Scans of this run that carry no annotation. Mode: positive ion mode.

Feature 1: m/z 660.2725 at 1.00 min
# Peak m/z	RelativeIntensity
246.1353	1000
97.0291	167
247.1375	157
350.1828	157
132.1018	155
200.1310	154
378.1712	137
229.0720	134
283.1091	107
264.1466	104
360.1677	99
115.0420	98
288.0719	96
338.1751	93

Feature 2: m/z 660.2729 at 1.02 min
# Peak m/z	RelativeIntensity
246.1358	1000
200.1312	325
247.1357	213
228.1210	199
264.1453	115
218.1369	113
378.1804	106
642.2564	95
274.1115	87
312.0529	85
115.0396	84
97.0286	83
143.0795	81
182.1197	80

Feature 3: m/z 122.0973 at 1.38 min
# Peak m/z	RelativeIntensity
105.0700	1000
79.0547	576
77.0395	512
103.0545	457
78.0427	154
104.0648	92
81.0350	84
83.0592	76
90.9489	76
96.9958	67
105.0445	66
119.0888	62
81.9349	59
80.0543	57

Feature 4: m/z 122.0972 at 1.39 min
# Peak m/z	RelativeIntensity
105.0703	1000
103.0545	447
77.0394	324
79.0541	289
105.0444	139
106.0728	114
95.0492	109
81.0347	36
104.0564	32
80.0584	20

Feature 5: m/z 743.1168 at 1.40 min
# Peak m/z	RelativeIntensity
622.0270	1000
122.0965	338
105.0692	260
623.0400	120
559.0098	40
456.0076	34
288.1574	31
159.0052	29
558.0350	28
312.1130	25
542.7411	24
507.5640	23
472.1154	23
123.1010	22

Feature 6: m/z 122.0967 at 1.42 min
# Peak m/z	RelativeIntensity
105.0704	1000
103.0549	484
79.0547	446
77.0391	393
95.0491	112
105.0444	81
104.0592	66
106.0733	51
78.0415	49
80.0559	38

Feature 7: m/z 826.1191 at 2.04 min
# Peak m/z	RelativeIntensity
622.0278	1000
188.0726	305
205.0991	180
623.0329	157
146.0606	64
624.0320	53
189.0750	53
822.3721	34
313.1670	33
285.1384	33
159.0948	31
621.6696	30
144.0449	29
664.9893	28

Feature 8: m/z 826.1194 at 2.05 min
# Peak m/z	RelativeIntensity
622.0309	1000
188.0719	425
623.0361	276
205.0984	188
189.0758	70
540.9459	30
624.0286	29
540.0051	29
195.0134	21
623.9811	21
717.2416	20

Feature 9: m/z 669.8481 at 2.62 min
# Peak m/z	RelativeIntensity
399.2280	1000
440.2496	374
511.2811	258
400.2327	250
229.1510	225
286.1442	171
156.0806	155
270.1412	148
245.1172	142
422.2029	142
183.1474	137
212.1070	134
406.1288	134
242.1516	130

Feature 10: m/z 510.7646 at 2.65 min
# Peak m/z	RelativeIntensity
188.0711	1000
159.0896	348
183.1493	243
205.0972	229
284.1559	184
156.0761	166
457.2443	154
414.8430	144
211.1341	138
326.2172	134
185.0928	128
337.1419	128
475.2454	128
434.4834	126

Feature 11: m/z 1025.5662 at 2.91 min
# Peak m/z	RelativeIntensity
827.4213	1000
781.4623	936
583.3237	521
828.4369	392
782.4738	325
1025.5797	308
829.4221	218
230.1138	216
284.1235	208
342.1926	206
653.4131	191
387.2090	174
827.5337	166
565.3239	161

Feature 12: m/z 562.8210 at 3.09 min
# Peak m/z	RelativeIntensity
344.1839	1000
455.2698	964
227.1015	833
358.2114	588
555.3324	493
171.1459	452
217.1373	430
199.1021	407
229.1200	385
228.1358	348
345.1814	308
456.1374	299
159.0683	290
427.2698	281

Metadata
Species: Fusobacterium nucleatum
Instrument: maXis
Sample: material: bacterial culture; extract: methanol; method: polar C18 reverse phase, positive ESI, maXis Q-ToF; time: 72 h anaerobic incubation; medium: fecal culture medium with bile salts; strain: Fusobacterium nucleatum CTI_03
Data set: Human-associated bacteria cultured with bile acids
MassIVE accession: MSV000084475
